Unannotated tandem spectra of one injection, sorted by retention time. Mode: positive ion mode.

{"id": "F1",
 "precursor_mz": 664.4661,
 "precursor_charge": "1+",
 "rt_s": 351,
 "productMz": [178.2163, 178.2219, 178.2251, 193.8524, 267.8452, 271.9580, 306.9975, 307.0148, 307.8911, 400.9985, 402.1442, 402.1590, 465.0644, 466.3969, 545.7686, 545.8031, 547.3654, 633.3599, 633.3865, 647.4367, 649.5504, 651.4108],
 "I": [8, 11, 7, 23, 6, 9, 8, 19, 12, 26, 11, 8, 8, 6, 7, 22, 12, 6, 27, 100, 25, 13]}

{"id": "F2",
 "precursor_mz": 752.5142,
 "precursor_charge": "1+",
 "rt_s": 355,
 "productMz": [271.9458, 277.2162, 278.2196, 307.0008, 307.8982, 309.1910, 322.2451, 400.9806, 402.1532, 429.0885, 545.7776, 547.3592, 547.3768, 624.3666, 633.5320, 648.4404, 649.5215, 651.3998, 692.4655, 735.4890, 736.4923, 737.4952],
 "I": [2, 4, 2, 3, 2, 1, 2, 4, 2, 2, 3, 1, 2, 2, 3, 1, 4, 1, 4, 15, 100, 39]}

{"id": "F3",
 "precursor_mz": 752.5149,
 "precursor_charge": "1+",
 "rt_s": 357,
 "productMz": [306.9865, 307.0058, 307.8834, 400.9540, 400.9875, 400.9980, 402.1339, 402.1797, 429.0890, 545.7490, 545.7719, 545.7903, 547.3483, 633.3820, 633.4128, 633.4381, 649.4869, 649.5246, 651.3903, 735.4892, 736.4924, 737.4959],
 "I": [8, 8, 6, 10, 11, 7, 9, 6, 10, 8, 8, 8, 8, 7, 17, 6, 10, 8, 8, 21, 100, 60]}

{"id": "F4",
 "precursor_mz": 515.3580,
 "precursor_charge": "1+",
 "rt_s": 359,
 "productMz": [178.2100, 178.2142, 193.8538, 209.1172, 233.1898, 271.9416, 277.2166, 306.9944, 307.0020, 307.8889, 307.8972, 315.1803, 321.2425, 400.9466, 400.9730, 402.1196, 402.1411, 402.1525, 403.2325, 427.3055, 429.0879, 471.3309],
 "I": [8, 7, 13, 4, 5, 4, 15, 11, 7, 4, 4, 7, 31, 4, 14, 4, 7, 4, 100, 4, 6, 4]}

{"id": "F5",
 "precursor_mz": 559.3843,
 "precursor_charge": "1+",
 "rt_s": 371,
 "productMz": [165.0907, 178.2139, 193.8548, 209.1173, 233.1903, 235.1330, 255.1597, 277.2164, 279.1599, 303.2316, 306.9995, 321.2427, 359.2067, 400.9769, 402.1234, 403.2321, 429.0891, 447.2589, 471.3318, 515.3580, 545.7743, 547.3337],
 "I": [4, 6, 9, 5, 6, 7, 5, 64, 5, 4, 9, 24, 12, 10, 5, 7, 9, 100, 14, 15, 8, 4]}

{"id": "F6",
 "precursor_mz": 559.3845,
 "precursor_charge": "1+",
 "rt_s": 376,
 "productMz": [178.2116, 193.8503, 193.8542, 209.1171, 221.1385, 233.1899, 235.1332, 255.1591, 271.9413, 277.2163, 279.1588, 306.9962, 321.2426, 359.2064, 400.9743, 402.1599, 403.2324, 429.0885, 447.2587, 471.3315, 515.3577, 545.7698],
 "I": [4, 3, 6, 3, 4, 4, 7, 8, 3, 60, 4, 6, 23, 15, 8, 4, 6, 9, 100, 17, 18, 7]}

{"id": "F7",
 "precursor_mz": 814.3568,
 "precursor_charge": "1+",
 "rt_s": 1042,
 "productMz": [243.1427, 261.1531, 303.1632, 362.1309, 363.1342, 449.1619, 467.1722, 476.1725, 477.2251, 494.1828, 512.1931, 518.1826, 536.1929, 537.1963, 554.2033, 591.3033, 678.3345, 684.2762, 778.3288, 779.3322, 796.3392, 797.3423],
 "I": [28, 39, 17, 57, 13, 25, 15, 21, 45, 20, 37, 18, 100, 38, 18, 24, 14, 15, 27, 15, 74, 41]}

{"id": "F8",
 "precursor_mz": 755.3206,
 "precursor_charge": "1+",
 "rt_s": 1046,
 "productMz": [226.1170, 400.1796, 401.1831, 512.1946, 513.1981, 719.2950, 737.3047, 738.3069, 739.3093],
 "I": [1, 6, 2, 3, 2, 1, 100, 70, 14]}

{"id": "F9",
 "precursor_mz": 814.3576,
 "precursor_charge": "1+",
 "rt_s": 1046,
 "productMz": [243.1454, 261.1560, 303.1666, 362.1349, 449.1669, 461.2357, 467.1775, 476.1777, 477.2305, 494.1883, 512.1989, 518.1883, 536.1989, 537.2024, 554.2095, 591.3101, 678.3423, 684.2840, 778.3375, 779.3411, 796.3482, 797.3516],
 "I": [28, 39, 14, 57, 24, 12, 15, 21, 42, 20, 35, 18, 100, 27, 19, 25, 14, 14, 27, 13, 73, 33]}

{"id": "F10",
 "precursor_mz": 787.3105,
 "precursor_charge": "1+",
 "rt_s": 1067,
 "productMz": [306.9978, 307.9579, 307.9685, 398.1665, 400.1831, 400.9771, 402.2469, 429.0887, 512.1989, 545.7739, 547.4786, 547.5070, 633.9345, 649.5151, 651.5624, 735.2946, 751.2896, 752.2972, 753.3050, 754.3144, 769.2997, 770.3090],
 "I": [5, 3, 3, 6, 3, 6, 3, 16, 9, 7, 4, 3, 9, 7, 4, 40, 9, 7, 60, 7, 100, 10]}

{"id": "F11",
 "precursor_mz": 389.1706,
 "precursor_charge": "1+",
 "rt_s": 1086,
 "productMz": [182.0789, 193.8467, 208.0943, 282.1454, 311.1242, 326.1346, 328.1503, 343.1610, 344.1449, 372.1395],
 "I": [2, 1, 2, 4, 4, 2, 16, 100, 10, 5]}

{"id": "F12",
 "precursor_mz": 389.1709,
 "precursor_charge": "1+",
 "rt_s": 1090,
 "productMz": [182.0810, 191.0701, 208.0967, 282.1488, 311.1277, 326.1387, 328.1543, 329.1577, 343.1650, 344.1491, 344.1679, 372.1439],
 "I": [2, 1, 2, 5, 5, 4, 15, 1, 100, 11, 8, 3]}

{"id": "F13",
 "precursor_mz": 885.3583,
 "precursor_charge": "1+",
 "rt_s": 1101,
 "productMz": [261.1559, 309.0718, 337.0667, 348.1878, 417.2092, 429.0889, 433.1354, 435.2198, 451.1458, 502.1568, 520.1672, 538.1780, 571.1776, 589.1887, 607.1993, 625.2099, 643.2201, 755.2841, 831.3272, 849.3373, 867.3480, 868.3541],
 "I": [5, 14, 11, 5, 12, 4, 7, 62, 25, 7, 18, 4, 3, 28, 45, 79, 4, 17, 5, 10, 100, 3]}

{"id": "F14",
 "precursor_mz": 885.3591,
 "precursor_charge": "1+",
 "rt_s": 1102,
 "productMz": [309.0705, 337.0653, 348.1863, 417.2074, 433.1336, 435.2179, 436.2215, 451.1439, 502.1546, 520.1650, 538.1755, 589.1863, 590.1891, 607.1967, 608.2000, 625.2072, 626.2103, 755.2812, 849.3340, 867.3447, 868.3480, 885.3552],
 "I": [36, 13, 10, 16, 12, 73, 11, 36, 15, 36, 9, 47, 13, 66, 14, 98, 22, 18, 13, 100, 34, 22]}

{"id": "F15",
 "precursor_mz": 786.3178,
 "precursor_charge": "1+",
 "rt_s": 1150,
 "productMz": [242.1101, 275.1311, 276.1342, 289.1465, 320.1195, 338.1297, 389.1399, 407.1501, 425.1605, 431.1821, 449.1925, 450.1956, 476.1705, 477.1740, 494.1808, 495.1840, 512.1909, 513.1941, 563.2699, 732.2840, 768.3048, 769.3091],
 "I": [5, 100, 13, 5, 6, 8, 6, 15, 6, 7, 85, 20, 42, 11, 43, 12, 75, 23, 6, 6, 15, 6]}

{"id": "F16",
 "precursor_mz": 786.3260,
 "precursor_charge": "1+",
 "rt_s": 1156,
 "productMz": [242.1134, 275.1349, 276.1380, 289.1505, 320.1240, 338.1346, 389.1453, 407.1559, 425.1665, 431.1884, 449.1988, 450.2019, 476.1772, 477.1806, 494.1878, 495.1910, 512.1982, 513.2013, 563.2778, 732.2944, 768.3157, 769.3200],
 "I": [5, 100, 13, 5, 5, 8, 6, 14, 7, 6, 83, 21, 44, 12, 40, 12, 74, 23, 6, 7, 17, 7]}

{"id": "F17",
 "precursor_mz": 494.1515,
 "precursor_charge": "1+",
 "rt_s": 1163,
 "productMz": [283.0463, 285.0619, 287.0775, 297.0619, 298.0936, 299.0775, 313.0807, 314.0884, 343.0674, 358.0785, 359.0861, 360.0937, 381.1040, 420.1274, 430.1356, 432.1512, 448.1460, 449.1302, 449.1494, 476.1412, 477.1250, 494.1516],
 "I": [4, 4, 2, 9, 3, 5, 6, 33, 8, 3, 21, 100, 3, 11, 8, 4, 96, 4, 3, 25, 13, 73]}

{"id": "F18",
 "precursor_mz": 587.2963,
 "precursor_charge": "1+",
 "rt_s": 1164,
 "productMz": [193.8482, 387.2237, 400.9603, 429.0887, 444.5034, 450.2574, 468.2014, 480.2374, 486.2119, 498.2116, 506.2167, 507.2854, 523.2615, 524.2275, 524.2727, 525.2955, 542.2382, 543.2413, 543.2698, 551.2745, 569.2479, 569.2853],
 "I": [2, 3, 2, 2, 20, 2, 8, 3, 24, 2, 2, 4, 2, 13, 2, 21, 100, 2, 2, 5, 2, 33]}

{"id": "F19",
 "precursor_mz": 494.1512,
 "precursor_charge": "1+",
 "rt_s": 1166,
 "productMz": [283.0461, 285.0619, 297.0618, 298.0935, 299.0774, 313.0805, 314.0884, 343.0672, 358.0783, 359.0860, 360.0936, 361.0970, 381.1039, 420.1273, 430.1354, 432.1511, 444.5035, 448.1458, 449.1301, 449.1494, 476.1408, 477.1248],
 "I": [4, 3, 8, 3, 5, 5, 30, 8, 3, 19, 100, 4, 3, 10, 7, 4, 11, 92, 4, 4, 24, 13]}

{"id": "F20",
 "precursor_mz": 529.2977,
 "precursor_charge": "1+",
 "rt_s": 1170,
 "productMz": [193.8482, 197.0908, 214.1173, 215.1376, 287.1696, 298.1377, 307.0088, 315.1643, 316.1847, 368.1902, 400.9907, 485.2682, 511.2838, 512.2677],
 "I": [2, 7, 22, 100, 3, 2, 2, 49, 40, 1, 2, 1, 39, 2]}

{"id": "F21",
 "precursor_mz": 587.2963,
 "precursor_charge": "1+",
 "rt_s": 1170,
 "productMz": [193.8505, 400.9861, 429.0888, 444.2452, 444.5035, 445.6583, 468.2015, 480.2379, 486.2119, 498.2116, 506.2178, 507.2856, 524.2275, 525.2956, 542.2383, 543.2415, 543.2697, 543.3060, 545.7863, 551.2750, 569.2470, 569.2855],
 "I": [2, 2, 2, 1, 12, 2, 9, 3, 22, 2, 2, 4, 15, 20, 100, 2, 2, 2, 2, 5, 3, 40]}

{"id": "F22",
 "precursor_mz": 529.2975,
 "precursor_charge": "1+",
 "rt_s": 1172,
 "productMz": [193.8501, 197.0907, 199.1061, 214.1172, 215.1376, 287.1697, 298.1379, 307.0062, 315.1643, 316.1846, 368.1902, 400.9865, 402.2381, 485.2688, 511.2838, 512.2675, 513.0237, 513.2746, 513.5240],
 "I": [2, 7, 1, 23, 100, 3, 2, 1, 48, 37, 1, 2, 1, 1, 40, 2, 1, 1, 2]}

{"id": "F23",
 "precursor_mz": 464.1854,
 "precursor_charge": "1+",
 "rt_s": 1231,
 "productMz": [302.1337, 310.1387, 328.1488, 340.1486, 358.1588, 366.1638, 368.1430, 384.1378, 384.1740, 402.1480, 402.1842, 410.1528, 428.1631, 446.1732, 455.2301, 464.1834],
 "I": [1, 1, 22, 3, 7, 1, 2, 6, 3, 2, 3, 2, 19, 100, 3, 4]}

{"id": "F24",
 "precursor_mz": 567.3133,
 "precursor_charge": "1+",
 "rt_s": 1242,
 "productMz": [178.2030, 193.8504, 221.0916, 298.1389, 306.9818, 337.1864, 348.1331, 350.1344, 399.2229, 400.9556, 402.2317, 421.2067, 433.2072, 449.2021, 451.2177, 466.2285, 507.1869, 524.2128, 527.9925, 528.3265, 545.7441, 549.3018],
 "I": [5, 7, 5, 6, 7, 7, 4, 4, 39, 9, 4, 4, 6, 11, 52, 100, 7, 3, 3, 4, 8, 22]}

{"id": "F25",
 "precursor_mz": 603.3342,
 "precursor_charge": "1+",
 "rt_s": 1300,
 "productMz": [193.8562, 211.1440, 229.1546, 262.1035, 306.9972, 307.0117, 314.2440, 342.2388, 344.1815, 357.1770, 375.1874, 400.9747, 400.9958, 402.2008, 411.2602, 429.0886, 457.2655, 545.7830, 545.8015, 547.4424, 585.3240, 586.3080],
 "I": [3, 4, 3, 7, 2, 2, 2, 22, 2, 3, 20, 3, 2, 2, 2, 7, 100, 2, 2, 1, 10, 5]}

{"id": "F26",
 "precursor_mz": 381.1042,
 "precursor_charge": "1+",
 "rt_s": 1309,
 "productMz": [247.0423, 338.0930, 345.0775, 363.0876],
 "I": [100, 1, 1, 21]}

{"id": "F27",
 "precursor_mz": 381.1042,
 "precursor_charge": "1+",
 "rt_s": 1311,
 "productMz": [204.0374, 247.0426, 363.0881],
 "I": [1, 100, 21]}

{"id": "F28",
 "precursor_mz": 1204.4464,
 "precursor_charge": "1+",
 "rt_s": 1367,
 "productMz": [429.0886, 519.1653, 710.2343, 767.2924, 776.2451, 793.2720, 794.2549, 811.2825, 812.2850, 829.2936, 850.3301, 851.3319, 894.3196, 895.3282, 912.3304, 913.3352, 970.2454, 973.3135, 1162.4264, 1187.4210, 1188.4241],
 "I": [2, 1, 2, 2, 1, 3, 2, 100, 21, 2, 4, 1, 6, 1, 7, 1, 2, 1, 3, 17, 6]}

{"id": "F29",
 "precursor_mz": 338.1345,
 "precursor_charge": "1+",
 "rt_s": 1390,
 "productMz": [91.0183, 115.0863, 119.0333, 171.9141, 172.1208, 178.2140, 193.8563, 224.0553, 229.7880, 245.7206, 253.3048, 262.9479, 266.2098, 271.9459, 272.8018, 274.7746, 284.2014, 307.0012, 307.9231, 307.9600, 307.9695, 320.1240],
 "I": [1, 80, 1, 1, 1, 3, 6, 19, 1, 1, 1, 1, 1, 3, 2, 1, 1, 4, 2, 3, 2, 100]}

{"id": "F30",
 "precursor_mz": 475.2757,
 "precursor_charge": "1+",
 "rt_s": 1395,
 "productMz": [178.2121, 183.1480, 193.8538, 211.1429, 229.1534, 247.1275, 271.1638, 306.9976, 307.9630, 314.2421, 342.2006, 342.2368, 386.1901, 400.9763, 402.2373, 431.2473, 439.2641, 457.1902, 457.2278, 457.2734],
 "I": [1, 2, 2, 14, 18, 41, 4, 2, 1, 7, 2, 100, 2, 2, 1, 1, 2, 2, 3, 20]}

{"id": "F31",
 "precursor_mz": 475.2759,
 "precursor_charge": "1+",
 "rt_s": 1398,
 "productMz": [183.1479, 211.1426, 229.1531, 231.1687, 247.1271, 271.1633, 314.2417, 324.2260, 342.2362, 386.1891, 457.2622],
 "I": [1, 15, 20, 1, 41, 4, 8, 1, 100, 2, 7]}

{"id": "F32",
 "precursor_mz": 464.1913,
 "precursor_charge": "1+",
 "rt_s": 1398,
 "productMz": [302.1367, 328.1523, 340.1521, 358.1625, 368.1469, 384.1418, 384.1779, 402.1522, 402.1884, 410.1572, 428.1676, 446.1778, 464.1883],
 "I": [1, 20, 3, 6, 2, 5, 2, 2, 3, 2, 13, 100, 8]}

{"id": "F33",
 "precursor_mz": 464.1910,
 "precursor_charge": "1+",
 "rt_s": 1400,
 "productMz": [302.1369, 310.1419, 328.1523, 340.1522, 358.1626, 368.1469, 384.1418, 384.1780, 402.1523, 402.1885, 410.1571, 428.1676, 446.1779, 447.1811, 464.1883],
 "I": [1, 1, 21, 3, 7, 2, 6, 2, 2, 3, 2, 14, 100, 2, 17]}

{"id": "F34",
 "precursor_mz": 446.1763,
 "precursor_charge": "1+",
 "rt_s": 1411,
 "productMz": [340.1530, 357.0954, 366.1685, 384.1426, 384.1789, 410.1583, 428.1684, 428.3041, 429.1717, 446.1789],
 "I": [1, 1, 2, 2, 1, 5, 100, 3, 2, 27]}

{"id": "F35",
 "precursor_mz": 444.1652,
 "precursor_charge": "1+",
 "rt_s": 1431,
 "productMz": [193.8561, 306.9858, 326.1387, 342.1340, 343.1418, 344.1499, 356.1496, 357.1530, 364.1546, 367.1414, 371.6602, 382.1652, 384.1443, 400.1756, 400.9608, 401.1473, 402.1550, 426.1549, 427.1583],
 "I": [1, 1, 2, 17, 13, 2, 100, 2, 5, 3, 2, 4, 2, 3, 1, 1, 8, 70, 2]}

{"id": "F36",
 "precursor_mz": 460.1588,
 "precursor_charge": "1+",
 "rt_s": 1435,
 "productMz": [256.0953, 284.0901, 296.0900, 314.1004, 314.1368, 316.1160, 328.1524, 329.1238, 330.1316, 342.1315, 344.1472, 354.1315, 356.1471, 358.1263, 359.1342, 370.1260, 372.1418, 382.1260, 400.1364, 402.1158, 424.1362, 442.1466],
 "I": [10, 9, 4, 17, 5, 23, 7, 41, 14, 10, 4, 16, 13, 17, 23, 5, 24, 23, 100, 4, 5, 34]}

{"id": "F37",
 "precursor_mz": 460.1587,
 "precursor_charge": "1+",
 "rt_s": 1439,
 "productMz": [256.0954, 284.0902, 296.0901, 314.1005, 314.1370, 316.1161, 328.1525, 329.1239, 330.1319, 342.1316, 354.1316, 356.1471, 358.1264, 359.1343, 370.1261, 372.1419, 382.1261, 400.1366, 401.1402, 424.1365, 441.2794, 442.1469],
 "I": [11, 8, 4, 18, 5, 23, 6, 42, 15, 12, 17, 15, 16, 25, 4, 34, 22, 100, 5, 5, 7, 54]}

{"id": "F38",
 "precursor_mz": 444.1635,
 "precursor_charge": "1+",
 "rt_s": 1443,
 "productMz": [326.1364, 342.1309, 343.1387, 344.1469, 356.1464, 357.1494, 364.1514, 367.1384, 382.1617, 383.1288, 384.1408, 400.1723, 401.1435, 402.1514, 426.1512],
 "I": [1, 14, 13, 2, 100, 1, 5, 3, 3, 2, 2, 2, 1, 8, 63]}

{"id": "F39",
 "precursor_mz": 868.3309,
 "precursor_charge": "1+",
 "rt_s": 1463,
 "productMz": [271.9529, 307.0091, 307.9652, 400.9908, 402.2168, 402.2420, 427.2996, 429.0860, 444.1808, 445.6848, 545.7927, 547.4630, 547.4994, 634.0258, 634.0648, 634.0936, 634.1239, 634.1955, 649.5372, 651.5387, 850.3152, 851.3187],
 "I": [5, 10, 5, 11, 5, 5, 31, 8, 4, 5, 10, 5, 5, 3, 8, 6, 5, 4, 11, 7, 100, 29]}

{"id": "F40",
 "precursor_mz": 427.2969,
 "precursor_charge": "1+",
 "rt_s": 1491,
 "productMz": [157.0939, 178.2139, 193.8565, 199.1153, 271.9457, 284.2032, 295.1711, 307.0003, 307.0152, 307.9214, 307.9453, 307.9590, 312.1977, 330.2078, 367.2639, 392.2219, 400.9802, 402.1801, 402.1940, 402.2145, 409.2486, 409.2846],
 "I": [1, 3, 6, 11, 2, 3, 3, 5, 2, 2, 2, 2, 7, 7, 22, 2, 6, 3, 2, 2, 2, 100]}

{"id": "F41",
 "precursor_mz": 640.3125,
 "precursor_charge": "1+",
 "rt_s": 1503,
 "productMz": [198.0744, 211.1423, 215.1009, 229.1527, 300.2257, 313.1004, 328.2203, 344.1786, 394.1583, 397.2412, 400.9781, 412.1679, 415.2517, 425.2355, 443.2462, 461.2564, 523.2351, 551.2298, 594.3080, 618.2468, 622.3028, 634.0858],
 "I": [5, 5, 4, 3, 3, 6, 34, 3, 2, 3, 2, 28, 2, 3, 100, 3, 2, 2, 5, 2, 14, 2]}

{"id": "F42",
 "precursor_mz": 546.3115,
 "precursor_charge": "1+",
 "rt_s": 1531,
 "productMz": [183.1113, 183.1476, 201.1217, 205.0802, 211.1424, 229.1165, 229.1528, 300.1531, 314.2414, 318.1634, 319.1666, 342.2360, 343.2392, 386.1887, 415.2152, 441.3034, 457.2269, 457.2617, 458.2652, 475.2721, 500.3034, 528.2981],
 "I": [3, 3, 4, 2, 9, 23, 11, 3, 7, 35, 4, 73, 11, 3, 3, 6, 3, 100, 21, 3, 3, 13]}

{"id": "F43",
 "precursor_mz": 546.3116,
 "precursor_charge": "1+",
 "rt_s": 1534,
 "productMz": [183.1474, 193.8576, 201.1215, 205.0798, 211.1421, 229.1161, 229.1525, 271.1626, 300.1526, 314.2409, 318.1629, 342.2354, 386.1882, 415.2147, 439.2509, 441.3026, 457.2253, 457.2610, 475.2710, 500.3028, 510.2874, 528.2974],
 "I": [2, 2, 3, 2, 8, 17, 9, 2, 2, 6, 35, 71, 3, 2, 2, 2, 3, 100, 3, 3, 3, 13]}

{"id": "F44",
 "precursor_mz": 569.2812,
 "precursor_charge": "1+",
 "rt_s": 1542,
 "productMz": [412.1705, 438.1494, 440.2013, 454.2169, 462.2218, 480.2321, 482.2114, 489.2688, 506.2112, 507.2791, 524.2215, 525.2892, 526.2925, 551.2683],
 "I": [2, 3, 1, 2, 9, 34, 1, 5, 7, 31, 16, 100, 2, 19]}

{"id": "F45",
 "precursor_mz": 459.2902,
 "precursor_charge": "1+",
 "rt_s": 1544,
 "productMz": [178.2192, 193.8578, 271.9529, 307.0095, 307.9239, 307.9445, 307.9667, 354.8237, 370.2286, 383.2374, 396.1118, 397.1151, 399.2563, 400.1343, 400.9914, 402.2122, 402.2481, 423.2672, 427.2621, 441.1703, 441.2778, 442.1453],
 "I": [6, 10, 4, 9, 4, 4, 4, 4, 5, 4, 5, 5, 11, 5, 10, 6, 4, 8, 4, 4, 100, 9]}

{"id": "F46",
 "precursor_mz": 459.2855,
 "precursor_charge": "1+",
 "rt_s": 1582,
 "productMz": [178.2000, 193.8577, 240.9437, 306.9772, 307.9240, 365.2532, 370.2303, 383.2375, 399.2573, 400.1351, 400.9509, 400.9643, 402.1566, 402.1861, 409.2829, 423.2686, 425.2843, 427.3002, 441.2795, 442.1472, 444.2986, 445.7183],
 "I": [2, 3, 1, 2, 1, 1, 2, 2, 4, 1, 3, 1, 1, 2, 1, 8, 2, 15, 100, 2, 17, 2]}

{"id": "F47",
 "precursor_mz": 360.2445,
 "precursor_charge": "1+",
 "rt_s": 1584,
 "productMz": [86.0956, 130.0851, 132.1007, 158.0798, 193.8582, 201.1581, 211.1424, 229.1529, 230.1561, 231.1684, 247.1633, 248.1664, 271.1632, 289.1735, 306.9854, 314.2414, 342.2360, 343.2393],
 "I": [3, 10, 14, 3, 1, 3, 7, 100, 4, 6, 28, 1, 4, 18, 1, 4, 29, 2]}

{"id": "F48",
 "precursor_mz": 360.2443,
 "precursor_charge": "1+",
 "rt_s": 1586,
 "productMz": [86.0955, 130.0850, 132.1006, 158.0797, 178.2114, 193.8600, 201.1581, 211.1423, 229.1527, 231.1683, 247.1632, 271.1630, 289.1733, 306.9979, 314.2413, 342.1993, 342.2357],
 "I": [1, 8, 13, 4, 1, 2, 2, 7, 100, 4, 28, 4, 18, 2, 4, 1, 29]}

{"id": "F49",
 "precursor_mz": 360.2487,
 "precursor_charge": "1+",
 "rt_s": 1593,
 "productMz": [130.0854, 132.1010, 158.0802, 178.2068, 178.2110, 193.8617, 201.1584, 211.1428, 229.1534, 231.1691, 247.1639, 271.1638, 289.1742, 306.9890, 307.0002, 307.9361, 314.2422, 342.2368],
 "I": [8, 10, 3, 1, 2, 4, 2, 6, 100, 3, 22, 4, 19, 2, 2, 1, 2, 28]}

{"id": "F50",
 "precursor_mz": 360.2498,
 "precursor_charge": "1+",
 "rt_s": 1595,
 "productMz": [86.0958, 130.0855, 132.1011, 158.0802, 178.2036, 183.1483, 193.8595, 201.1587, 211.1431, 229.1535, 230.1567, 231.1691, 247.1640, 271.1638, 289.1743, 306.9832, 314.2423, 342.2369, 343.2408],
 "I": [2, 8, 13, 4, 1, 1, 1, 3, 7, 100, 2, 5, 29, 4, 17, 1, 3, 29, 1]}

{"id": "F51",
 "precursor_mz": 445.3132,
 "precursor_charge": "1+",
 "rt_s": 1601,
 "productMz": [175.1178, 178.2105, 193.8592, 271.1748, 272.1779, 306.9940, 345.1550, 353.1000, 358.1625, 366.1677, 379.1149, 384.1781, 400.9714, 400.9860, 402.2032, 409.2897, 410.1572, 426.1525, 426.2882, 427.3000, 428.1676, 428.3037],
 "I": [5, 3, 5, 7, 7, 3, 5, 3, 7, 13, 4, 61, 5, 3, 2, 7, 53, 3, 20, 83, 100, 20]}

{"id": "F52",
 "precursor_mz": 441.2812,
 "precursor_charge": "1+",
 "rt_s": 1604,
 "productMz": [178.2129, 178.2162, 178.2201, 193.8604, 227.1376, 271.9426, 271.9488, 306.9970, 307.0050, 307.0132, 352.2193, 367.2563, 381.2467, 386.3981, 399.2579, 400.9858, 402.1951, 402.2165, 409.2530, 409.2841, 423.2688, 427.3000],
 "I": [6, 8, 8, 23, 12, 7, 8, 11, 19, 9, 15, 12, 15, 7, 15, 25, 8, 7, 8, 11, 100, 74]}

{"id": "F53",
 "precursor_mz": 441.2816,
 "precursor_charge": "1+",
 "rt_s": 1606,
 "productMz": [153.9870, 178.2179, 193.8592, 227.1381, 252.1806, 271.9519, 307.0076, 307.9235, 307.9444, 307.9686, 352.2199, 363.2397, 381.2469, 399.2571, 400.9886, 402.1806, 402.2130, 402.2476, 409.2531, 409.2841, 423.2688, 427.3001],
 "I": [5, 16, 22, 7, 6, 8, 24, 6, 9, 7, 34, 6, 15, 19, 30, 8, 12, 6, 14, 10, 100, 61]}

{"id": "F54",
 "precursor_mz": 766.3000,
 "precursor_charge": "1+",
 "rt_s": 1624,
 "productMz": [460.1436, 557.1969, 558.1994, 574.2225, 575.2256, 592.2328, 593.2354, 594.2377, 601.2410, 628.2518, 643.2435, 644.2462, 704.2960, 705.2994, 712.2646, 713.2681, 730.2751, 731.2786, 732.2614, 748.2855, 749.2894, 750.2713],
 "I": [4, 4, 4, 4, 5, 77, 100, 7, 3, 4, 4, 6, 4, 6, 4, 7, 12, 20, 6, 21, 34, 9]}

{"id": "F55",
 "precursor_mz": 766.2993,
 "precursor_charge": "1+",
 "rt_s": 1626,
 "productMz": [432.1480, 460.1430, 557.1953, 574.2214, 575.2246, 576.2372, 592.2316, 593.2343, 600.2364, 627.2474, 643.2421, 644.2443, 704.2947, 705.2980, 712.2633, 713.2668, 730.2737, 731.2778, 732.2610, 748.2840, 749.2888, 750.2713],
 "I": [2, 4, 5, 5, 3, 2, 100, 54, 3, 3, 5, 4, 5, 3, 5, 4, 17, 11, 3, 32, 17, 5]}

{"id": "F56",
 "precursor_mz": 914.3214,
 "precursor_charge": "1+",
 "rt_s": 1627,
 "productMz": [366.1672, 369.1544, 384.1777, 410.1567, 427.3001, 428.1672, 429.1705, 462.1543, 634.2092, 716.2434, 734.2538, 735.2565, 896.3057, 897.3087],
 "I": [2, 2, 9, 2, 2, 100, 6, 2, 1, 1, 14, 1, 18, 2]}

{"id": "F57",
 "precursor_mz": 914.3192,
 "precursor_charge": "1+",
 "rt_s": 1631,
 "productMz": [306.9959, 366.1676, 369.1546, 384.1773, 385.1809, 400.9736, 402.2306, 410.1567, 411.1599, 427.2997, 428.1670, 429.1703, 462.1546, 463.1580, 545.7692, 634.2081, 649.5096, 651.5440, 734.2534, 735.2564, 896.3050, 897.3083],
 "I": [2, 2, 2, 9, 7, 3, 2, 3, 2, 5, 100, 82, 3, 2, 3, 3, 3, 2, 8, 19, 6, 30]}

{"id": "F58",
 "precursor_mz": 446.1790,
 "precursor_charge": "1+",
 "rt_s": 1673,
 "productMz": [340.1514, 384.1409, 384.1773, 409.2888, 410.1564, 410.2924, 427.2993, 428.1666, 428.3012, 446.1769],
 "I": [1, 2, 1, 2, 4, 2, 17, 100, 18, 10]}

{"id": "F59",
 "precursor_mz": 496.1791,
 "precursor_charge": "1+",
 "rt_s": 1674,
 "productMz": [220.0948, 277.1284, 290.1360, 306.1310, 334.1619, 335.1697, 348.1408, 350.1566, 361.1487, 378.1510, 390.1511, 406.1458, 416.1302, 432.1612, 434.1406, 434.1767, 450.1717, 451.1793, 460.1558, 462.1714, 478.1662, 479.1739],
 "I": [4, 20, 10, 16, 6, 16, 3, 3, 2, 2, 3, 3, 4, 6, 20, 13, 26, 4, 13, 24, 100, 27]}

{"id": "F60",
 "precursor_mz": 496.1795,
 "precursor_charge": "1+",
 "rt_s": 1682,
 "productMz": [220.0947, 277.1282, 290.1359, 306.1306, 334.1616, 335.1695, 348.1410, 350.1563, 390.1511, 406.1452, 416.1296, 416.1663, 432.1608, 433.1688, 434.1402, 434.1764, 450.1712, 451.1790, 460.1555, 462.1710, 478.1657, 479.1734],
 "I": [4, 20, 9, 16, 5, 15, 3, 2, 3, 3, 5, 3, 5, 2, 21, 14, 27, 4, 12, 28, 100, 32]}

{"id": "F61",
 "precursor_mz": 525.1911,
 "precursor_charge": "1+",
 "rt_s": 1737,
 "productMz": [259.1382, 276.1646, 343.1012, 346.1008, 364.1112, 365.0952, 371.0958, 389.1063, 406.1326, 407.1361, 424.1429, 425.1465, 463.1899, 466.1419, 472.1425, 473.1265, 481.1639, 490.1528, 491.1370, 507.1792, 508.1635, 508.1820],
 "I": [7, 16, 3, 7, 25, 4, 4, 24, 45, 2, 100, 6, 18, 6, 3, 5, 9, 9, 10, 43, 5, 3]}

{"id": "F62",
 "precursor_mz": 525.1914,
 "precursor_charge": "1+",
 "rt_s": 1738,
 "productMz": [259.1379, 276.1643, 343.1009, 346.1004, 364.1108, 365.0949, 371.0954, 389.1059, 406.1322, 407.1357, 424.1425, 425.1461, 463.1894, 466.1414, 472.1420, 473.1260, 481.1634, 490.1524, 491.1364, 507.1786, 508.1632, 508.1819],
 "I": [8, 17, 3, 7, 26, 3, 4, 25, 44, 4, 100, 11, 19, 7, 3, 5, 10, 9, 10, 42, 5, 5]}

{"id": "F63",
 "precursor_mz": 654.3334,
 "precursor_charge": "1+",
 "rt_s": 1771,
 "productMz": [198.0748, 211.1428, 229.1168, 229.1532, 313.1010, 314.2419, 342.2366, 343.2398, 344.1793, 386.1898, 411.2575, 426.1843, 427.1880, 429.2677, 439.2523, 444.2987, 457.2625, 458.2660, 475.2727, 523.2361, 608.3249, 636.3195],
 "I": [4, 4, 7, 5, 7, 4, 34, 3, 3, 2, 3, 28, 3, 3, 2, 6, 100, 11, 3, 3, 5, 12]}

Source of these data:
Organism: Streptomyces sp. MBT76
Acquired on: LTQ Orbitrap
Study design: Streptomyces sp. MBT76 was analysed by LC-MS to find novel catecholate-hydroxamate siderophores (qinichelins). Metabolite levels were correlated with protein expression profiles to link the compounds to the qch biosynthetic gene cluster.
Method: LTQ Orbitrap, DDA
Dataset: Qinichelins, novel catecholate-hydroxamate siderophores
